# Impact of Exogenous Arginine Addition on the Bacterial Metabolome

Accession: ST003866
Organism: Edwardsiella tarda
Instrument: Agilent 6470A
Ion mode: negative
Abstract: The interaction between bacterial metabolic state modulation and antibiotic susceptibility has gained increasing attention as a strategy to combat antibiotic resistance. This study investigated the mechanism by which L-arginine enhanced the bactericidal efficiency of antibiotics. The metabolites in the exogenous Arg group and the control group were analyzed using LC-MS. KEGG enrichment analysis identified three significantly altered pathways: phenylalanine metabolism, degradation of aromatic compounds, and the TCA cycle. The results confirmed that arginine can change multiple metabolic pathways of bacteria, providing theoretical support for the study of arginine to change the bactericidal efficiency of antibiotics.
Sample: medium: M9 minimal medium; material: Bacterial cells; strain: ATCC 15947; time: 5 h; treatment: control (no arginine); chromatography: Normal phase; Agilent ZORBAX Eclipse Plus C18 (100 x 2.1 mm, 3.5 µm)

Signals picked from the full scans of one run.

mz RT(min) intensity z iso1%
353.0233 6.05 2.9e6 - -
260.9960 6.05 2.5e6 - -
459.0467 6.05 1.2e6 - -
365.8874 6.05 9.0e5 - -
492.2361 6.05 8.2e5 - -
356.0229 6.05 8.0e5 - -
279.0253 6.05 7.6e5 - -
333.0534 6.05 7.3e5 - -
298.9943 6.06 2.8e6 - -
369.2389 6.06 1.4e6 - -
239.9024 6.06 7.2e5 - -
165.0546 6.07 5.9e6 - -
307.0006 6.07 4.6e6 - -
152.0341 6.07 3.6e6 - -
369.0349 6.07 3.5e6 - -
206.9876 6.07 3.1e6 - -
163.0753 6.07 1.0e6 - -
359.0319 6.07 1.0e6 - -
223.0944 6.08 5.9e6 - -
291.0822 6.08 1.6e6 - -
207.0655 6.09 5.1e6 - -
275.0535 6.09 2.4e6 - -
261.0153 6.09 1.6e6 - -
249.0147 6.09 1.5e6 - -
251.0105 6.09 1.5e6 - -
411.0263 6.11 1.6e6 - -
523.0212 6.11 1.1e6 - -
343.0389 6.11 9.6e5 - -
338.8737 6.11 8.7e5 - -
289.0271 6.11 8.2e5 - -
132.9412 6.11 8.0e5 - -
383.0139 6.11 5.3e6 - -
368.9982 6.11 5.2e6 - -
371.0139 6.11 4.6e6 - -
283.0006 6.11 4.1e6 - -
324.9914 6.11 4.0e6 - -
236.0957 6.11 4.0e6 - -
415.0203 6.11 3.8e6 - -
303.0066 6.11 3.7e6 - -
254.9857 6.11 3.3e6 - -
332.9976 6.11 3.3e6 - -
295.0000 6.11 3.2e6 - -
431.0144 6.11 3.2e6 - -
267.0057 6.11 2.9e6 - -
384.9924 6.11 2.8e6 - -
311.0121 6.11 2.7e6 - -
445.0307 6.11 2.3e6 - -
144.9906 6.11 2.1e6 - -
385.0297 6.11 2.0e6 - -
477.0370 6.11 1.7e6 - -
207.9668 6.11 1.5e6 - -
379.0389 6.11 1.3e6 - -
265.1078 6.11 1.1e6 - -
328.9032 6.11 1.0e6 - -
253.1053 6.11 1.0e6 - -
133.9223 6.11 8.7e5 - -
510.9847 6.11 8.7e5 - -
245.0199 6.11 8.6e5 - -
480.2361 6.11 8.3e5 - -
291.0254 6.11 8.2e5 - -
185.1174 6.12 5.6e6 - -
269.0015 6.12 3.6e6 - -
315.0069 6.12 2.9e6 - -
238.9939 6.12 2.9e6 - -
255.0055 6.12 2.4e6 - -
263.0113 6.12 2.1e6 - -
351.0440 6.12 1.6e6 - -
211.0178 6.12 9.7e5 - -
415.9535 6.12 9.1e5 - -
387.0257 6.13 5.8e6 - -
401.0043 6.13 5.5e6 1 14
299.0260 6.13 4.7e6 1 21
248.9949 6.13 4.2e6 - -
252.9899 6.13 3.1e6 - -
335.0130 6.13 3.1e6 - -
345.0159 6.13 2.2e6 - -
297.0160 6.13 1.8e6 - -
269.0212 6.13 1.4e6 - -
225.0071 6.13 9.3e5 - -
331.0377 6.13 7.5e5 - -
294.9818 6.14 4.9e6 - -
296.1475 6.14 4.8e6 - -
262.9938 6.14 4.2e6 - -
240.9898 6.14 3.7e6 - -
399.0078 6.14 3.4e6 - -
331.0006 6.14 3.0e6 - -
327.0061 6.14 2.6e6 - -
350.9882 6.14 2.4e6 - -
250.1420 6.14 2.3e6 - -
338.0124 6.14 2.3e6 - -
354.9827 6.14 2.2e6 - -
310.9943 6.14 2.2e6 - -
277.0095 6.14 2.1e6 - -
292.0069 6.14 1.8e6 - -
307.0179 6.14 1.7e6 - -
324.0329 6.14 1.6e6 - -
159.1015 6.14 1.4e6 - -
275.0128 6.14 1.3e6 - -
334.9777 6.14 7.0e5 - -
357.0347 6.14 6.9e5 - -
